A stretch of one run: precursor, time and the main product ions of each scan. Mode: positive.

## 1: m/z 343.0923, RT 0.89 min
mass/charge | Relative intensity [%]
:-: | :-:
325.083 | 100
343.093 | 60
307.073 | 39
279.074 | 16
326.083 | 16
133.085 | 15
89.059 | 12
327.202 | 11
263.082 | 9
341.182 | 8
177.113 | 7
103.040 | 6
192.067 | 5
196.041 | 5
281.086 | 4
95.085 | 4
235.093 | 4
191.060 | 3
208.067 | 3
194.086 | 3
280.082 | 3
297.086 | 3

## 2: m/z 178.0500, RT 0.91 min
mass/charge | Relative intensity [%]
:-: | :-:
178.047 | 100
108.044 | 44
80.048 | 32
136.041 | 29
137.024 | 15
150.025 | 11
139.008 | 11
148.073 | 10
165.040 | 10
114.965 | 9
148.987 | 9
168.002 | 8

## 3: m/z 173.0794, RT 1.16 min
mass/charge | Relative intensity [%]
:-: | :-:
173.080 | 100
84.958 | 18
150.058 | 17
169.042 | 15
149.940 | 14
131.958 | 11
133.004 | 10
129.966 | 10
155.044 | 9
107.950 | 7
154.962 | 7
143.995 | 5

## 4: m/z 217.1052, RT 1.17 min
mass/charge | Relative intensity [%]
:-: | :-:
217.104 | 100
173.088 | 19
188.956 | 11
111.044 | 8
204.946 | 8
148.987 | 8
194.943 | 8
198.185 | 6
206.992 | 5
174.083 | 5

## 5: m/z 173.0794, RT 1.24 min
mass/charge | Relative intensity [%]
:-: | :-:
173.079 | 100
150.014 | 16
167.951 | 14
162.005 | 10
111.050 | 10
131.931 | 10
143.998 | 8
84.960 | 8
133.001 | 7
148.985 | 5
149.940 | 5
154.968 | 5

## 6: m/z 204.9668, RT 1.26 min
mass/charge | Relative intensity [%]
:-: | :-:
175.108 | 100
100.992 | 84
187.032 | 80
163.022 | 76
133.019 | 75
163.945 | 65
127.111 | 61
160.038 | 53
158.005 | 51
114.966 | 35
193.042 | 35

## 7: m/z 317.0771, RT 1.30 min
mass/charge | Relative intensity [%]
:-: | :-:
317.079 | 100
299.067 | 57
281.052 | 30
297.058 | 17
136.037 | 16
79.055 | 12
174.135 | 12
203.029 | 11
153.082 | 11
146.025 | 10
118.047 | 9
89.053 | 8
229.015 | 8
255.082 | 7
291.898 | 7
108.042 | 7
164.036 | 7
300.071 | 7
315.148 | 7
266.906 | 7
146.057 | 6
282.062 | 6

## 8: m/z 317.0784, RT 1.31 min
mass/charge | Relative intensity [%]
:-: | :-:
317.075 | 100
136.041 | 67
299.070 | 56
281.054 | 40
281.218 | 19
108.043 | 16
179.072 | 14
146.010 | 13
169.928 | 13
255.241 | 13
202.898 | 12
164.038 | 11
132.043 | 10
216.119 | 10
223.993 | 10
282.062 | 10
285.897 | 10
156.996 | 9
298.056 | 9
237.064 | 9
266.911 | 8
115.055 | 8

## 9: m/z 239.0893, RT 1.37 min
mass/charge | Relative intensity [%]
:-: | :-:
239.089 | 100
204.921 | 20
117.008 | 19
131.975 | 11
237.169 | 8
214.926 | 7
202.910 | 4

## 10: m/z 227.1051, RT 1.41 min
mass/charge | Relative intensity [%]
:-: | :-:
227.105 | 100
204.964 | 18
161.065 | 17
207.051 | 13
116.968 | 12
136.958 | 12
174.983 | 11
221.071 | 11
187.066 | 9
202.979 | 9
86.974 | 9
220.963 | 7
181.040 | 7
119.952 | 7
153.957 | 6
114.969 | 5
163.023 | 5
206.042 | 4

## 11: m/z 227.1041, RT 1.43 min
mass/charge | Relative intensity [%]
:-: | :-:
227.106 | 100
207.056 | 21
225.065 | 18
163.945 | 15
117.035 | 11
139.052 | 10
113.969 | 10
183.083 | 10
184.978 | 9
163.027 | 8
102.987 | 8
114.968 | 7
179.027 | 7
142.966 | 6
202.982 | 6
181.952 | 6
146.959 | 6
164.035 | 6
131.975 | 5
181.123 | 5
204.969 | 5
136.953 | 5

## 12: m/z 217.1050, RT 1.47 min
mass/charge | Relative intensity [%]
:-: | :-:
217.107 | 100
148.902 | 17
151.941 | 14
84.958 | 13
135.047 | 13
215.077 | 12
199.074 | 7

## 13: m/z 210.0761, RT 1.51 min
mass/charge | Relative intensity [%]
:-: | :-:
210.077 | 100
136.039 | 42
192.064 | 36
186.970 | 19
184.082 | 15
198.052 | 13
175.096 | 12
187.024 | 12
193.071 | 12
164.068 | 12
109.103 | 7
174.989 | 6
159.207 | 5
125.129 | 5

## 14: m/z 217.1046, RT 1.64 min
mass/charge | Relative intensity [%]
:-: | :-:
217.103 | 100
97.065 | 13
169.018 | 11
182.934 | 10
166.058 | 7
170.915 | 7
154.063 | 6
192.961 | 5
174.081 | 2

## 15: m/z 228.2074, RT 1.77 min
mass/charge | Relative intensity [%]
:-: | :-:
181.952 | 100
186.958 | 67
128.952 | 63
163.937 | 39
187.961 | 39
129.063 | 33
163.030 | 33
177.984 | 32
209.087 | 32
121.974 | 31
221.070 | 29
159.968 | 28
175.982 | 24
182.985 | 23
218.957 | 23
136.949 | 22
185.035 | 22
204.973 | 21

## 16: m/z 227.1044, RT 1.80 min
mass/charge | Relative intensity [%]
:-: | :-:
227.105 | 100
161.065 | 33
204.963 | 27
146.961 | 24
205.099 | 24
89.942 | 23
145.016 | 21
183.078 | 19
159.969 | 19
214.836 | 17
190.048 | 14
121.101 | 11
183.150 | 10
186.961 | 10
181.125 | 9
114.970 | 6
164.021 | 6

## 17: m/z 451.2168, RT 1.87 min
mass/charge | Relative intensity [%]
:-: | :-:
451.216 | 100
393.209 | 25
285.106 | 15
85.085 | 8
433.243 | 7
90.978 | 6
138.125 | 6
337.178 | 6
186.001 | 6
359.249 | 6
372.838 | 6
133.086 | 5
267.028 | 4
337.209 | 4
303.122 | 4
364.198 | 4
96.090 | 3
427.022 | 3
268.133 | 3

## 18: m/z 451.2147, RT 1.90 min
mass/charge | Relative intensity [%]
:-: | :-:
451.218 | 100
285.110 | 23
393.208 | 13
394.212 | 6
406.750 | 6
267.099 | 5
403.823 | 5
268.060 | 5
449.154 | 5
449.197 | 5
86.092 | 4
429.815 | 4
294.974 | 4
225.082 | 4
109.025 | 4
258.219 | 4
359.243 | 4
242.083 | 4
282.840 | 3
321.234 | 3
223.149 | 3
309.133 | 3

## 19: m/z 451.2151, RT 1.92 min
mass/charge | Relative intensity [%]
:-: | :-:
451.213 | 100
393.203 | 10
449.198 | 6
205.143 | 4
341.006 | 4
341.245 | 3
351.015 | 3
399.938 | 3
246.102 | 3
343.835 | 3
164.048 | 3
219.075 | 3
119.006 | 3
273.926 | 3
322.917 | 3
432.882 | 3
449.257 | 3
95.045 | 3
267.101 | 3
349.837 | 3
381.300 | 3
301.869 | 3

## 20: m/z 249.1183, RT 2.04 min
mass/charge | Relative intensity [%]
:-: | :-:
249.119 | 100
82.980 | 36
207.052 | 34
183.081 | 21
219.042 | 21
205.090 | 17
107.085 | 16
163.115 | 15
171.093 | 15
145.018 | 11
224.928 | 9
163.022 | 6
201.943 | 5

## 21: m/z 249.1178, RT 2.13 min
mass/charge | Relative intensity [%]
:-: | :-:
249.118 | 100
161.066 | 22
205.093 | 14
188.125 | 12
163.032 | 8
119.072 | 8
178.121 | 7
181.041 | 7
211.045 | 7
183.081 | 7
203.882 | 7
226.954 | 7
182.024 | 6
227.107 | 6
235.065 | 5
117.034 | 4
195.058 | 4
171.031 | 3
171.096 | 3

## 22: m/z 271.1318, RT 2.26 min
mass/charge | Relative intensity [%]
:-: | :-:
271.131 | 100
251.085 | 29
161.066 | 24
207.053 | 22
181.039 | 15
145.017 | 13
205.091 | 13
163.027 | 12
233.069 | 10
152.060 | 10
225.065 | 10
95.012 | 10
249.125 | 8
203.054 | 8
205.039 | 8
253.080 | 7
159.096 | 6
246.897 | 6
129.027 | 6
133.015 | 5
96.078 | 5
242.206 | 5

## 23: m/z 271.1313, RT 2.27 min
mass/charge | Relative intensity [%]
:-: | :-:
271.131 | 100
251.080 | 13
207.051 | 10
181.038 | 10
163.029 | 9
249.119 | 9
183.079 | 6
233.068 | 5
189.046 | 5
145.018 | 3
218.099 | 3
147.039 | 3
161.062 | 3
250.118 | 2
225.068 | 2
212.059 | 2
207.193 | 2
147.123 | 2
153.115 | 2
118.999 | 1
152.059 | 1
205.091 | 1

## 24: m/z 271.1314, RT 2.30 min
mass/charge | Relative intensity [%]
:-: | :-:
271.132 | 100
163.029 | 20
207.054 | 14
251.078 | 13
161.067 | 10
225.063 | 8
233.066 | 5
181.040 | 5
249.116 | 5
183.078 | 4
228.108 | 4
126.043 | 4
211.945 | 3
137.009 | 3
196.093 | 3
208.062 | 3
252.110 | 3
139.050 | 3
231.053 | 3
145.015 | 2
223.049 | 2
164.028 | 2

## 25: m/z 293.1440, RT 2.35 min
mass/charge | Relative intensity [%]
:-: | :-:
293.145 | 100
251.079 | 16
163.028 | 12
233.071 | 8
145.019 | 7
277.096 | 6
207.053 | 6
161.063 | 6
225.074 | 5
189.043 | 5
174.073 | 4
181.040 | 4
227.099 | 4
183.078 | 3
205.037 | 3
221.163 | 3
249.977 | 3
206.046 | 2
251.048 | 2
87.927 | 2
155.025 | 2
232.096 | 2

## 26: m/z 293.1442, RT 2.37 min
mass/charge | Relative intensity [%]
:-: | :-:
293.145 | 100
207.054 | 17
251.083 | 15
163.027 | 13
225.064 | 9
161.066 | 7
177.114 | 6
252.087 | 6
183.076 | 5
277.100 | 5
205.087 | 5
133.087 | 5
233.065 | 4
189.045 | 4
173.077 | 4
191.012 | 3
249.115 | 3
188.102 | 3
174.075 | 3
111.075 | 3
271.125 | 3
166.086 | 3

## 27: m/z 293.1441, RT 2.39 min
mass/charge | Relative intensity [%]
:-: | :-:
293.144 | 100
89.061 | 23
251.082 | 21
207.051 | 19
145.018 | 12
163.026 | 12
133.087 | 7
181.039 | 7
271.129 | 7
277.101 | 7
139.051 | 6
177.116 | 6
233.076 | 5
137.012 | 4
208.056 | 4
193.069 | 4
176.120 | 4
186.088 | 4
205.025 | 3
217.100 | 3
100.993 | 3
176.069 | 3

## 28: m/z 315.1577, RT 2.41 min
mass/charge | Relative intensity [%]
:-: | :-:
315.158 | 100
189.044 | 12
207.052 | 11
163.026 | 10
277.098 | 9
89.059 | 9
251.081 | 8
233.072 | 6
181.039 | 6
161.066 | 5
183.079 | 4
145.013 | 3
225.065 | 3
100.991 | 2
313.100 | 2
133.064 | 2
295.103 | 2
206.074 | 2
80.054 | 2
271.128 | 2
196.082 | 2
166.092 | 2

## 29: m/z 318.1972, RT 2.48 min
mass/charge | Relative intensity [%]
:-: | :-:
283.072 | 100
301.082 | 76
133.085 | 46
89.060 | 45
255.077 | 44
211.086 | 21
171.094 | 20
80.054 | 20
227.081 | 18
273.089 | 15
239.083 | 14
199.087 | 13
177.111 | 9
181.081 | 9
302.086 | 9
155.065 | 6
256.078 | 6
124.078 | 5
284.057 | 5
228.088 | 5
158.086 | 5
111.072 | 5

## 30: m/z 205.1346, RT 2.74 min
mass/charge | Relative intensity [%]
:-: | :-:
87.043 | 100
205.132 | 67
178.120 | 20
88.050 | 19
164.924 | 17
135.944 | 15
143.104 | 12

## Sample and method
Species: Homo sapiens
Mass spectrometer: maXis
This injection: method: maXis QTOF LC-MS
Study: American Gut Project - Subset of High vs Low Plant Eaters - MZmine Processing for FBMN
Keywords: Metabolomics, Feature Based Molecular Networking
